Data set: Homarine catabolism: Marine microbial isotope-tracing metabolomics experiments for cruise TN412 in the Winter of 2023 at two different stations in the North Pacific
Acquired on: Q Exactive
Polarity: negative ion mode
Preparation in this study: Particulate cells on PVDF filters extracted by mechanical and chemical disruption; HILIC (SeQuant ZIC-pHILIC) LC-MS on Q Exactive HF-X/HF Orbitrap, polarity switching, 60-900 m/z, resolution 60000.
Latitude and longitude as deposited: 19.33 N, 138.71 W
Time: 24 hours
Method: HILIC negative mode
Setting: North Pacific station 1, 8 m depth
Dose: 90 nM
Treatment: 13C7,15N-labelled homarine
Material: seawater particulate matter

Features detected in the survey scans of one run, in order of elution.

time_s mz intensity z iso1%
1255 110.035 2.7e5 - -
1255 65.997 2.7e5 - -
1255 81.045 2.6e5 - -
1255 108.019 2.4e5 - -
1255 111.055 1.8e5 - -
1255 98.035 1.2e5 - -
1255 113.035 1.1e5 - -
1255 164.046 1.0e5 - -
1255 173.046 1.0e5 - -
1255 94.029 9.9e4 - -
1255 135.030 8.7e4 - -
1255 84.019 8.5e4 - -
1255 178.062 8.1e4 - -
1255 205.073 7.1e4 - -
1255 127.050 6.3e4 - -
1255 135.067 5.9e4 - -
1255 179.057 5.7e4 - -
1255 151.050 5.1e4 - -
1255 165.077 5.1e4 - -
1255 161.082 4.9e4 - -
1255 204.089 4.8e4 - -
1255 228.089 4.6e4 - -
1255 95.060 4.3e4 - -
1255 263.912 4.3e4 - -
1255 167.057 4.2e4 - -
1256 193.073 5.4e4 - -
1256 164.082 5.2e4 - -
1257 61.017 1.8e5 - -
1257 198.956 7.2e4 - -
1257 171.138 4.3e4 - -
1257 61.002 8.1e4 - -
1259 61.115 1.5e5 - -
1259 158.963 4.2e4 - -
1260 214.081 1.2e5 - -
1260 253.925 4.7e4 - -
1262 110.035 3.4e5 - -
1262 76.990 3.2e5 - -
1262 71.013 4.9e4 - -
1263 81.045 4.2e5 - -
1263 104.024 1.3e5 - -
